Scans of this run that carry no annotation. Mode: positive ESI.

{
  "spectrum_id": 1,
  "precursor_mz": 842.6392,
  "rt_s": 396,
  "mass": [784.583, 657.580, 184.074],
  "ab": [100, 33, 13]
}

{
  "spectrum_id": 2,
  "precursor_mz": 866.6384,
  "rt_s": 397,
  "mass": [808.584, 681.581, 184.073],
  "ab": [100, 62, 12]
}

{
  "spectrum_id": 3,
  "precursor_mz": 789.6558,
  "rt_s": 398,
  "mass": [731.604, 184.073, 604.534],
  "ab": [100, 27, 12]
}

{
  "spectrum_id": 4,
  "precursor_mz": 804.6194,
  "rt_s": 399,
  "mass": [746.565, 619.563, 184.073, 605.551],
  "ab": [100, 57, 15, 3]
}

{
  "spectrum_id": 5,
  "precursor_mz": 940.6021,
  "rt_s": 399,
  "mass": [746.565, 940.594, 184.073, 808.665, 906.636, 826.671],
  "ab": [100, 28, 10, 7, 4, 3]
}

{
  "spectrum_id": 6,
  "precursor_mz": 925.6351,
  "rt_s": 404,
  "mass": [793.671, 891.638, 731.604, 811.682, 631.620, 925.630, 184.074, 613.607, 792.667, 649.629, 908.658, 630.615, 873.627, 264.269],
  "ab": [100, 66, 42, 38, 19, 8, 7, 7, 5, 4, 4, 4, 3, 3]
}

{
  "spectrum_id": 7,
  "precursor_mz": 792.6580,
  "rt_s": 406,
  "mass": [734.568, 184.074, 607.557, 651.534, 606.552, 605.550],
  "ab": [100, 29, 16, 9, 3, 2]
}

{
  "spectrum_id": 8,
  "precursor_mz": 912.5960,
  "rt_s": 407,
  "mass": [718.574, 832.662, 313.273, 552.504, 184.074, 553.507, 895.631, 314.278, 571.527, 636.630, 551.499, 797.667, 733.566, 635.588],
  "ab": [100, 29, 12, 11, 11, 10, 8, 8, 7, 7, 6, 5, 5, 5]
}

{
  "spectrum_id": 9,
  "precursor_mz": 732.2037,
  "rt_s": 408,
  "mass": [184.074, 185.076, 591.524, 714.595, 713.605, 125.000],
  "ab": [100, 10, 4, 3, 3, 3]
}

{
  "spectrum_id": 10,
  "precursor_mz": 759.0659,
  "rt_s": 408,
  "mass": [184.073, 756.551, 734.571, 735.565, 185.077, 757.554, 759.068, 124.999, 605.549, 757.521, 697.467, 723.486, 600.492, 599.504],
  "ab": [100, 21, 18, 16, 12, 11, 7, 4, 3, 3, 3, 3, 2, 2]
}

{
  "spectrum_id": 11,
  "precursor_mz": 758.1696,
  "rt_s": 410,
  "mass": [184.074, 734.580, 756.556, 185.077, 736.584, 755.605, 726.546, 735.552, 733.615, 480.305, 737.597, 125.000, 339.294],
  "ab": [100, 5, 5, 5, 4, 3, 3, 3, 3, 2, 2, 2, 2]
}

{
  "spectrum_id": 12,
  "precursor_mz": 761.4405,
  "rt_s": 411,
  "mass": [184.074, 185.076, 759.147, 125.001, 184.964, 184.852, 86.098, 497.344, 578.520, 496.339, 184.868],
  "ab": [100, 35, 18, 10, 6, 5, 4, 4, 3, 3, 2]
}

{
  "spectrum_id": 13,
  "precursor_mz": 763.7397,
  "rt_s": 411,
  "mass": [184.074, 185.077, 186.079, 761.140, 187.081, 584.561, 125.000, 746.614, 566.552],
  "ab": [100, 50, 38, 8, 6, 4, 4, 4, 2]
}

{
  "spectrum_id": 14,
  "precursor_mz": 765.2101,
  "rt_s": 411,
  "mass": [184.075, 186.078, 185.077, 187.082, 763.590, 735.590, 585.560, 761.584, 585.582, 761.616, 761.570, 752.566, 586.555, 762.116],
  "ab": [100, 63, 58, 16, 13, 7, 7, 6, 6, 5, 5, 5, 5, 4]
}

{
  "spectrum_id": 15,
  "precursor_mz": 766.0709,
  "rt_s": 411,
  "mass": [625.520, 184.074, 186.079, 185.075, 478.320, 766.063, 187.081, 568.555, 551.526, 761.585, 187.094, 748.652, 763.613, 188.082],
  "ab": [100, 71, 39, 33, 28, 25, 14, 14, 11, 10, 9, 9, 6, 6]
}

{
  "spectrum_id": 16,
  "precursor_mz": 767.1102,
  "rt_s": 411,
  "mass": [626.509, 625.529, 761.592, 626.532, 184.077, 760.600, 729.465, 760.555, 638.936, 186.078, 504.340, 479.336, 419.270, 708.516],
  "ab": [100, 79, 68, 48, 45, 38, 37, 30, 28, 24, 19, 18, 17, 15]
}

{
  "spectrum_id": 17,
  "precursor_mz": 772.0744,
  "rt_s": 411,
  "mass": [760.584, 761.592, 184.073, 723.495, 753.605, 772.075, 724.498, 599.495, 591.556, 754.612, 600.510, 573.547, 762.598, 575.498],
  "ab": [100, 95, 55, 19, 19, 17, 17, 11, 10, 10, 9, 8, 8, 8]
}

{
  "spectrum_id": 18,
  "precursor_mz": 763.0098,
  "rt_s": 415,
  "mass": [184.074, 185.077, 186.078, 125.000, 760.150, 86.098],
  "ab": [100, 32, 14, 5, 3, 2]
}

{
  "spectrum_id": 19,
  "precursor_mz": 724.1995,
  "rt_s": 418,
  "mass": [577.514, 361.275, 364.263, 339.285, 582.546, 583.518, 581.538, 308.298, 583.497, 337.273, 239.239, 313.276, 339.304, 203.179],
  "ab": [100, 44, 25, 10, 9, 8, 8, 7, 6, 6, 5, 5, 4, 3]
}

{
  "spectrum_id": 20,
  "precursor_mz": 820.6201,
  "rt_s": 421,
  "mass": [635.588, 762.590, 679.559, 634.585, 633.579, 184.074, 761.586, 651.533],
  "ab": [100, 69, 20, 18, 14, 12, 8, 3]
}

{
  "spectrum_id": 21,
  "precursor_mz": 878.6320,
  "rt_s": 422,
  "mass": [780.670, 878.631, 618.619, 798.687, 820.618, 264.270, 660.601, 603.536, 761.591, 600.606, 744.552, 575.547, 636.633, 860.629],
  "ab": [100, 75, 25, 24, 13, 13, 12, 10, 8, 8, 8, 6, 4, 3]
}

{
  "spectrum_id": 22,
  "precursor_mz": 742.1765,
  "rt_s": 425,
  "mass": [724.608, 562.555, 264.269, 544.545, 278.285, 580.570, 601.518, 550.550, 282.279, 252.269, 627.534, 532.541, 250.253],
  "ab": [100, 43, 26, 11, 6, 5, 5, 4, 3, 3, 3, 3, 2]
}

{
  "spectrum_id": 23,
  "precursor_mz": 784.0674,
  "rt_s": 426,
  "mass": [184.074, 766.619, 724.498, 586.557, 604.563, 600.499, 782.565, 578.520, 574.561, 762.578, 761.581, 725.484, 262.252, 622.573],
  "ab": [100, 73, 33, 31, 30, 23, 16, 15, 11, 11, 8, 7, 6, 6]
}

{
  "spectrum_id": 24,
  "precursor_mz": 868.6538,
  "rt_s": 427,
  "mass": [810.599, 683.595, 184.074, 397.371],
  "ab": [100, 52, 11, 3]
}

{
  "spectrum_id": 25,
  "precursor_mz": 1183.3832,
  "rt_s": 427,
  "mass": [1183.387, 1120.360, 1120.695, 786.602, 760.579, 1050.201, 937.103, 289.151, 1173.756, 1123.723, 1178.041, 1177.713, 787.602, 1173.266],
  "ab": [100, 45, 41, 35, 20, 13, 13, 13, 12, 11, 11, 10, 10, 10]
}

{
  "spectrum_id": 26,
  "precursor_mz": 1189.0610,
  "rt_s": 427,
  "mass": [1183.718, 1183.384, 1120.694, 1120.357, 1173.255, 1177.716, 289.152, 1050.189, 937.108, 1184.052, 1173.760, 1178.044, 1087.341, 1087.672],
  "ab": [100, 91, 36, 32, 11, 10, 10, 10, 9, 9, 8, 8, 8, 8]
}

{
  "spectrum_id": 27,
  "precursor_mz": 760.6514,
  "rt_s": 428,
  "mass": [184.074, 758.146, 125.001, 184.964, 496.338, 185.075, 86.098, 577.518, 504.344, 598.577, 184.851, 580.568],
  "ab": [100, 16, 9, 6, 5, 4, 4, 3, 2, 2, 2, 2]
}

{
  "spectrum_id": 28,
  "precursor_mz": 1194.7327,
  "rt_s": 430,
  "mass": [1183.720, 1183.388, 1120.692, 1120.363, 1189.065, 1173.259, 1189.396, 289.151, 1177.712, 1178.040, 1087.337, 1087.679, 1184.059, 1050.195],
  "ab": [100, 85, 35, 27, 11, 10, 8, 8, 8, 8, 8, 7, 7, 7]
}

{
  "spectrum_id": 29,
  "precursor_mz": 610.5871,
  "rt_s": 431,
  "mass": [610.587, 59.063, 592.566, 264.270, 534.525, 283.263, 574.557, 252.269, 575.502, 562.551, 282.280, 552.534, 311.295],
  "ab": [100, 31, 14, 10, 5, 4, 3, 2, 2, 1, 1, 1, 1]
}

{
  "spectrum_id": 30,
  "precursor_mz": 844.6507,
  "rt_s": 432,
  "mass": [659.596, 786.598, 184.073],
  "ab": [100, 85, 11]
}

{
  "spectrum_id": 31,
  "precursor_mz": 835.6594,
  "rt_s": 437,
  "mass": [835.662, 184.073, 777.606, 650.605, 574.558, 264.267, 817.654, 649.594, 648.592, 576.567, 776.587, 252.269, 185.077, 777.533],
  "ab": [100, 26, 13, 7, 4, 3, 3, 3, 2, 2, 2, 1, 1, 1]
}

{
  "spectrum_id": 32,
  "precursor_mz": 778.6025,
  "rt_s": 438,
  "mass": [389.305, 637.554, 390.277, 512.312, 386.277, 387.279, 385.273, 760.562, 720.589, 393.294, 292.299, 392.291],
  "ab": [100, 51, 48, 8, 8, 5, 4, 4, 4, 3, 3, 3]
}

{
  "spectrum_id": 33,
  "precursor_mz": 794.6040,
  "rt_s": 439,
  "mass": [794.600, 653.549, 776.635, 184.073, 614.586, 262.250, 596.578, 250.253, 632.601, 264.272],
  "ab": [100, 35, 16, 9, 6, 2, 2, 1, 1, 1]
}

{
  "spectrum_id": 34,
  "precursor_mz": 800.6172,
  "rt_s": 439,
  "mass": [800.621, 782.639, 603.534, 184.074, 339.290, 620.589, 341.306, 621.543, 602.578, 337.274, 740.489, 638.604, 619.585, 601.576],
  "ab": [100, 39, 27, 15, 13, 11, 9, 8, 8, 7, 4, 4, 3, 3]
}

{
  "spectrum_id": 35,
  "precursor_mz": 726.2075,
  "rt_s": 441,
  "mass": [339.288, 388.266, 585.520, 337.279, 390.272, 223.068, 462.297, 279.115, 247.242, 205.066, 307.235, 121.101, 93.088, 83.085],
  "ab": [100, 60, 48, 25, 22, 10, 10, 7, 7, 5, 4, 2, 2, 2]
}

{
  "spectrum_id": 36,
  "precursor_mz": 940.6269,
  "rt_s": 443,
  "mass": [746.606, 940.634, 184.073],
  "ab": [100, 22, 11]
}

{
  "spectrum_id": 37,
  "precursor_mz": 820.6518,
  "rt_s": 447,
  "mass": [762.598, 184.073, 635.588, 802.654, 640.598, 788.609, 679.565, 634.580],
  "ab": [100, 21, 16, 10, 5, 4, 3, 2]
}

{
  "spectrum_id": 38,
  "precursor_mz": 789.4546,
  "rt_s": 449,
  "mass": [184.074, 185.076, 787.091, 125.001, 184.964, 525.374, 86.098, 524.371, 606.551],
  "ab": [100, 37, 17, 8, 5, 4, 3, 3, 2]
}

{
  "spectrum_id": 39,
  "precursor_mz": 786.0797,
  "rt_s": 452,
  "mass": [184.074, 768.633, 606.582, 588.570, 264.269, 767.647, 576.568, 590.588, 125.001, 185.077, 250.252, 624.588, 252.269],
  "ab": [100, 89, 32, 30, 12, 9, 5, 3, 3, 2, 2, 2, 2]
}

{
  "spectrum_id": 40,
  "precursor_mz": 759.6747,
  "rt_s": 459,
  "mass": [597.601, 184.074, 579.590, 596.595, 578.587, 741.635, 284.296, 561.577, 285.298, 312.327],
  "ab": [100, 73, 68, 20, 13, 4, 4, 3, 3, 2]
}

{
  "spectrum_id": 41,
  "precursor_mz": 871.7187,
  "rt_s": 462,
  "mass": [813.681, 871.726, 686.613, 184.074],
  "ab": [100, 24, 18, 16]
}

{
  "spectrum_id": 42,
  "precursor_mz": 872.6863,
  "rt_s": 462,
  "mass": [687.627, 814.633, 184.073],
  "ab": [100, 42, 6]
}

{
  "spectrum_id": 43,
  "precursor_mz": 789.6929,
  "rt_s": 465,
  "mass": [184.074, 185.076, 787.087, 125.000, 627.609, 186.078],
  "ab": [100, 33, 9, 5, 3, 2]
}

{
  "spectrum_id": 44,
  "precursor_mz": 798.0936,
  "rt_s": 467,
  "mass": [779.660, 617.605, 657.582, 262.254, 798.102, 599.597, 263.257, 780.659, 264.268, 616.600, 389.305, 265.273, 635.614, 780.696],
  "ab": [100, 40, 18, 15, 13, 12, 10, 9, 8, 7, 5, 5, 4, 4]
}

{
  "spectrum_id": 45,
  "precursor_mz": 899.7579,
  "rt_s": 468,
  "mass": [782.651, 899.767, 620.599, 602.587, 800.662, 841.651, 714.649, 264.269, 604.606, 638.609, 590.586],
  "ab": [100, 61, 34, 24, 22, 18, 13, 7, 4, 4, 3]
}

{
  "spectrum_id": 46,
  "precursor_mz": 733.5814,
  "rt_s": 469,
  "mass": [733.582, 340.294, 341.296, 592.566, 339.290, 393.296, 394.299, 342.300, 395.301, 392.293, 590.558, 591.563, 715.572, 464.305],
  "ab": [100, 31, 30, 21, 15, 15, 15, 13, 7, 6, 4, 4, 2, 2]
}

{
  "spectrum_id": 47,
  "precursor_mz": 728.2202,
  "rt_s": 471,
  "mass": [339.290, 390.278, 587.538, 462.300, 292.298, 337.272, 710.557, 392.296],
  "ab": [100, 45, 30, 11, 4, 4, 2, 2]
}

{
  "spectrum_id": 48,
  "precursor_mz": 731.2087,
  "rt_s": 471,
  "mass": [339.289, 340.293, 392.293, 590.558, 393.297, 589.555, 462.298, 307.300, 463.301, 308.301, 713.566, 294.316, 295.319, 265.253],
  "ab": [100, 67, 55, 41, 40, 13, 7, 7, 6, 6, 6, 6, 3, 3]
}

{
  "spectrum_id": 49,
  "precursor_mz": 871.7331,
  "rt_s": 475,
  "mass": [813.682, 871.736, 184.073, 766.656, 795.675, 836.682, 784.664, 854.695, 604.601, 686.613],
  "ab": [100, 34, 18, 6, 4, 4, 4, 3, 3, 2]
}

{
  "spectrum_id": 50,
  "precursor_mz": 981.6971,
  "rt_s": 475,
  "mass": [787.668, 981.695, 184.073, 689.637, 813.683],
  "ab": [100, 19, 14, 3, 2]
}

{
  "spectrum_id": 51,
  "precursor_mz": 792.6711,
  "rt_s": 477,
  "mass": [792.665, 264.268, 612.605, 630.616, 614.620, 282.279, 252.268, 600.605, 790.128, 444.331, 184.073, 366.372],
  "ab": [100, 20, 15, 8, 4, 2, 2, 2, 2, 1, 1, 1]
}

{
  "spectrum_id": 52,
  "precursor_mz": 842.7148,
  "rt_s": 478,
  "mass": [842.714, 766.652, 604.599, 784.660, 264.268, 59.063, 586.589, 184.072, 824.686, 622.611, 662.637, 680.652, 840.003],
  "ab": [100, 24, 10, 7, 3, 3, 2, 2, 2, 1, 1, 1, 1]
}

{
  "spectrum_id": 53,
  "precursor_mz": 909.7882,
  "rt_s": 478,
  "mass": [792.667, 810.676, 909.780, 630.616, 264.268, 612.605, 648.626, 491.359, 490.358, 849.625],
  "ab": [100, 51, 49, 41, 12, 11, 6, 3, 3, 2]
}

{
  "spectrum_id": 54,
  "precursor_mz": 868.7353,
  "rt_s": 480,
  "mass": [868.730, 792.669, 630.617, 810.679, 59.064, 264.269, 612.605, 648.627, 865.951, 184.074],
  "ab": [100, 37, 17, 11, 5, 5, 4, 2, 2, 1]
}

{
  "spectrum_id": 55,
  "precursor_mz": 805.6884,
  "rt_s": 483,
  "mass": [643.630, 788.685, 625.621, 626.636, 642.627, 624.621, 641.624, 747.602, 608.627, 623.612, 184.073, 607.618, 616.600, 264.268],
  "ab": [100, 84, 77, 73, 41, 33, 33, 26, 25, 21, 18, 17, 16, 10]
}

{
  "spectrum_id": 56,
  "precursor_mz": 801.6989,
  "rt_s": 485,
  "mass": [660.600, 184.074, 659.596, 783.657],
  "ab": [100, 20, 8, 5]
}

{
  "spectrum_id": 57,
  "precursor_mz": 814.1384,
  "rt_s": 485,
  "mass": [184.074, 796.665, 651.648, 633.636, 634.616, 616.602, 264.270, 652.646, 795.676, 650.644, 632.631, 185.077, 125.001, 604.601],
  "ab": [100, 48, 37, 32, 23, 19, 9, 8, 7, 7, 6, 5, 4, 3]
}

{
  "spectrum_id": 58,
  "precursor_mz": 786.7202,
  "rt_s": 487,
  "mass": [624.624, 606.614, 284.295, 588.606, 340.357, 768.664, 302.306, 266.284],
  "ab": [100, 56, 9, 6, 6, 6, 4, 4]
}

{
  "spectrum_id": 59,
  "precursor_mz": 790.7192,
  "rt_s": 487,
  "mass": [184.073, 185.076, 605.549, 788.144, 125.000],
  "ab": [100, 26, 11, 6, 4]
}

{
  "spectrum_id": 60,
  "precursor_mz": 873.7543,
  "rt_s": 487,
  "mass": [815.695, 688.628, 184.073, 687.625, 624.623, 786.682],
  "ab": [100, 30, 17, 3, 3, 2]
}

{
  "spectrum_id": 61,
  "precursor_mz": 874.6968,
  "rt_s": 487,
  "mass": [689.639, 816.644, 184.073],
  "ab": [100, 63, 7]
}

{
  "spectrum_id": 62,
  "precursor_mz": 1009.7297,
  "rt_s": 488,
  "mass": [815.694, 1009.721, 184.073, 689.638, 814.683],
  "ab": [100, 20, 13, 3, 3]
}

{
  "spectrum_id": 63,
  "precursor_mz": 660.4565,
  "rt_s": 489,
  "mass": [642.614, 290.284, 276.261, 642.643, 262.248, 252.268, 341.304, 121.120, 95.085, 67.055],
  "ab": [100, 60, 49, 30, 26, 25, 15, 13, 12, 10]
}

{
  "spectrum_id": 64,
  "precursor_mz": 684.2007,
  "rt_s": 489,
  "mass": [684.201, 429.087, 341.017, 355.069, 221.085, 281.050, 400.983, 266.999, 207.031, 147.066, 489.057, 475.010, 359.028, 682.027],
  "ab": [100, 33, 22, 14, 6, 3, 3, 3, 3, 2, 1, 1, 1, 1]
}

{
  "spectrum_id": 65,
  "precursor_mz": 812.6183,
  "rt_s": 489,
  "mass": [650.640, 632.630, 794.676, 284.295, 614.618, 302.305, 266.284],
  "ab": [100, 59, 17, 6, 5, 3, 2]
}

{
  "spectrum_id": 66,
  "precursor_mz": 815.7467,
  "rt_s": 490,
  "mass": [184.074, 780.667, 797.669, 798.678, 618.616, 813.081, 635.617, 185.076, 617.604, 125.000, 264.269, 600.603, 653.651, 186.078],
  "ab": [100, 36, 29, 22, 14, 11, 10, 9, 7, 7, 7, 4, 4, 4]
}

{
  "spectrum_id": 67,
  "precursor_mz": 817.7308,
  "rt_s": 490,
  "mass": [184.074, 655.641, 185.076, 637.630, 815.031, 654.638, 782.672, 800.681, 636.625, 186.078, 125.001, 799.681, 619.620, 620.621],
  "ab": [100, 54, 41, 36, 14, 9, 9, 7, 7, 6, 6, 3, 3, 2]
}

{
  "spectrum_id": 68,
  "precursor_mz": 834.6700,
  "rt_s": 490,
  "mass": [655.640, 817.692, 637.628, 184.074, 654.637, 636.626, 185.077, 619.615, 799.678, 417.336, 776.629],
  "ab": [100, 90, 53, 21, 19, 9, 3, 3, 2, 2, 2]
}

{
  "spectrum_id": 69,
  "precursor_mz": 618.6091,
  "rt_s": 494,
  "mass": [618.614, 264.269, 252.268, 600.615, 282.278, 588.605, 88.078, 354.373, 250.250],
  "ab": [100, 31, 10, 7, 5, 2, 2, 1, 1]
}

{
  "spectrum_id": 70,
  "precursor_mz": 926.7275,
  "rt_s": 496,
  "mass": [868.675, 508.366, 866.638, 184.073, 448.345],
  "ab": [100, 20, 12, 10, 10]
}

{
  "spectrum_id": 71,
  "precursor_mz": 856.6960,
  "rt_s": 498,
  "mass": [838.701, 658.640, 676.651, 780.667, 659.597, 796.552, 618.616, 675.645, 264.268, 184.074, 657.640, 677.608, 646.637, 694.663],
  "ab": [100, 27, 25, 16, 12, 10, 8, 7, 7, 7, 6, 5, 5, 5]
}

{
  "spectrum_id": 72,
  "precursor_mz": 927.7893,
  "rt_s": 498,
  "mass": [810.679, 869.678, 927.790, 648.627, 828.688, 630.617, 184.074, 867.641, 264.269, 868.674, 509.372, 666.638, 618.616, 508.368],
  "ab": [100, 81, 61, 37, 26, 25, 6, 6, 5, 5, 5, 4, 4, 4]
}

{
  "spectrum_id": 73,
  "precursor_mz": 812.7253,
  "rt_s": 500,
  "mass": [794.681, 632.630, 614.621, 264.268, 650.642, 616.638, 602.623, 282.280, 252.269, 796.531, 368.389, 792.138],
  "ab": [100, 69, 32, 20, 18, 8, 7, 7, 5, 4, 3, 3]
}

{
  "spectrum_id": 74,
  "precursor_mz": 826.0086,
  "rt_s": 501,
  "mass": [807.689, 645.636, 627.629, 262.253, 263.257, 632.631, 644.633, 264.269, 794.684, 766.602, 663.649, 614.622, 664.661, 642.610],
  "ab": [100, 40, 11, 10, 7, 6, 6, 5, 5, 5, 5, 4, 2, 2]
}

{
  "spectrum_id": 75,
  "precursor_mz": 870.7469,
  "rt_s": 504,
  "mass": [870.740, 794.683, 632.632, 812.695, 59.064, 614.621, 264.269, 184.074, 650.640, 867.952],
  "ab": [100, 59, 27, 17, 8, 8, 7, 5, 5, 3]
}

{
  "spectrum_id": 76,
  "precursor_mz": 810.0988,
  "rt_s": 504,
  "mass": [264.270, 630.613, 792.674, 421.365, 669.617, 632.634, 648.623, 794.681, 614.628, 616.640, 392.296, 618.609, 668.600, 184.073],
  "ab": [100, 95, 81, 59, 55, 44, 42, 33, 21, 19, 15, 15, 14, 14]
}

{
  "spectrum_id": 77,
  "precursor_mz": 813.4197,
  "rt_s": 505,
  "mass": [795.685, 633.634, 632.632, 615.625, 794.685, 264.269, 651.646, 265.273, 614.623, 617.641, 603.626, 282.280, 184.074, 252.270],
  "ab": [100, 67, 36, 30, 24, 22, 13, 13, 12, 8, 7, 6, 5, 5]
}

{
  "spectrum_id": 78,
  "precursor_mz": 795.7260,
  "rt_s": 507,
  "mass": [264.269, 615.625, 265.273, 633.635, 617.640, 614.620, 603.626, 282.279, 252.269, 793.133, 632.634, 283.283, 253.273, 369.393],
  "ab": [100, 81, 67, 41, 25, 14, 9, 9, 9, 8, 6, 6, 5, 4]
}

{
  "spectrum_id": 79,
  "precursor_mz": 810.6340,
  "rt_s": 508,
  "mass": [792.670, 419.350, 630.616, 669.617, 421.368, 264.269, 392.293, 390.277, 648.628, 612.606, 423.385, 184.073, 542.357, 618.613],
  "ab": [100, 98, 73, 53, 47, 43, 33, 16, 15, 11, 8, 8, 7, 6]
}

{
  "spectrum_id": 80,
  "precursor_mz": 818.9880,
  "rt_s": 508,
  "mass": [184.074, 185.077, 186.079, 800.696, 816.078, 125.001, 187.082, 760.585],
  "ab": [100, 40, 26, 7, 4, 3, 3, 3]
}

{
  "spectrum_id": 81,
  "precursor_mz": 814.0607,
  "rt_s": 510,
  "mass": [795.686, 633.635, 264.269, 615.626, 265.272, 184.073, 632.632, 652.658, 634.646, 651.645, 796.687, 617.639, 603.625, 282.279],
  "ab": [100, 50, 24, 16, 15, 10, 8, 6, 6, 6, 3, 3, 3, 3]
}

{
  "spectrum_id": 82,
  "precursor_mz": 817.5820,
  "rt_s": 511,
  "mass": [184.073, 185.076, 186.078, 799.693, 655.668, 815.079, 637.656, 654.665, 125.000, 195.036, 653.662, 636.655, 635.650],
  "ab": [100, 48, 19, 13, 12, 8, 7, 5, 5, 4, 4, 4, 3]
}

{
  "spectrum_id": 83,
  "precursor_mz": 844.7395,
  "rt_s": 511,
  "mass": [826.702, 184.073, 664.650, 646.639, 663.644, 645.635, 682.663, 264.268, 265.272, 634.639, 185.077, 659.595, 644.631, 841.974],
  "ab": [100, 51, 31, 27, 10, 8, 6, 6, 5, 5, 5, 4, 4, 4]
}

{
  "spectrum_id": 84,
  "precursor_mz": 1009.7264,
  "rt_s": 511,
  "mass": [815.697, 1009.726, 184.073],
  "ab": [100, 22, 13]
}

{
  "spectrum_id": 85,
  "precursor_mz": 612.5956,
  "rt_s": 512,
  "mass": [612.601, 264.268, 577.516, 339.285, 595.567, 313.274, 311.311, 605.544, 594.595, 329.328, 328.317, 579.550, 357.068, 594.553],
  "ab": [100, 73, 42, 30, 21, 18, 9, 7, 7, 7, 7, 5, 4, 2]
}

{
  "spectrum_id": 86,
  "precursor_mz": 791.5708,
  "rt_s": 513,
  "mass": [195.036, 606.551, 184.074, 605.547, 116.968, 185.075, 186.079, 612.593, 594.589, 650.609],
  "ab": [100, 57, 23, 5, 5, 4, 3, 3, 3, 2]
}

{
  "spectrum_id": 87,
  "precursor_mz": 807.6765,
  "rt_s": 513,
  "mass": [807.675, 661.610, 666.622, 749.611, 184.071, 59.062, 665.624, 664.614, 385.273, 397.366, 790.528, 682.299, 661.183, 185.076],
  "ab": [100, 38, 8, 7, 7, 4, 3, 3, 3, 2, 2, 2, 2, 1]
}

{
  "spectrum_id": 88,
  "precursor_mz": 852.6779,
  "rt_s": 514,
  "mass": [711.626, 834.710, 493.386, 672.668, 184.073, 793.572, 425.398, 603.535, 687.623, 669.581, 817.688, 654.656, 292.300, 278.287],
  "ab": [100, 41, 29, 17, 13, 9, 9, 8, 8, 7, 5, 5, 3, 3]
}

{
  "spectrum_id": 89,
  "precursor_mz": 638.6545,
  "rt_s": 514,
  "mass": [638.652, 603.530, 59.062, 337.275, 341.306, 339.286, 621.538, 620.618, 620.593, 523.494, 245.222, 283.262, 580.598, 523.460],
  "ab": [100, 33, 19, 15, 11, 7, 6, 4, 2, 2, 2, 2, 1, 1]
}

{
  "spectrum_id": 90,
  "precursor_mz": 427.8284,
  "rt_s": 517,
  "mass": [427.830, 418.838, 162.945, 418.344, 418.321, 264.266, 235.133, 118.918, 118.927, 86.095, 59.075, 136.933],
  "ab": [100, 53, 45, 13, 13, 11, 10, 5, 3, 3, 2, 2]
}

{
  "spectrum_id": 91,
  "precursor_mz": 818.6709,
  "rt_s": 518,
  "mass": [184.074, 185.077, 816.075, 760.584, 125.001, 186.078, 633.578, 800.702, 86.099],
  "ab": [100, 27, 10, 7, 5, 5, 4, 3, 2]
}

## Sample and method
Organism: Mus musculus
Strain: BKS (C57BLKS/J)
Material: sciatic nerve
Genotype: wild type
Method: QTOF positive mode
Treatment: high-fat diet (54% kcal lard)
Time: 36 weeks of age
Title: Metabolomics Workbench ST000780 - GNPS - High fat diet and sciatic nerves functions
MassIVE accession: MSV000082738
